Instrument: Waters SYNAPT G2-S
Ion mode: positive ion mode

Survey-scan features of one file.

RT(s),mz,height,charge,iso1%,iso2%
731,226.152,5.3e2,-,-,-
731,702.407,5.0e2,-,-,-
734,121.064,4.0e2,-,-,-
744,209.153,6.0e2,-,-,-
748,174.090,1.3e3,-,-,-
748,161.082,7.4e2,-,-,-
750,177.113,4.1e2,-,-,-
751,152.082,5.0e2,-,-,-
755,209.189,6.2e2,-,-,-
759,136.087,4.4e2,-,-,-
759,135.079,3.9e2,-,-,-
761,149.082,4.5e2,-,-,-
761,148.087,4.1e2,-,-,-
762,313.078,6.1e2,-,-,-
762,110.071,4.3e2,-,-,-
762,193.109,3.9e2,-,-,-
768,134.071,9.3e2,-,-,-
771,166.098,4.0e2,-,-,-
771,175.096,3.9e2,-,-,-
777,156.077,6.3e2,-,-,-
778,179.093,1.7e3,-,-,-
779,124.087,1.9e3,-,-,-
781,113.071,1.6e3,-,-,-
783,125.082,4.8e2,-,-,-
791,359.239,4.5e2,-,-,-
796,230.142,9.5e2,-,-,-
796,226.155,4.6e2,-,-,-
799,103.956,1.5e3,-,-,-
799,144.982,7.5e2,-,-,-
799,105.954,6.5e2,-,-,-
799,146.981,5.2e2,-,-,-
799,128.143,5.1e2,-,-,-
804,139.988,5.6e4,-,-,-
804,125.986,2.1e4,-,-,-
804,110.009,3.3e3,-,-,-
804,104.954,1.2e3,-,-,-
807,108.961,1.1e3,-,-,-
807,109.969,8.0e2,-,-,-
807,122.964,6.1e2,-,-,-
811,131.930,2.2e3,-,-,-
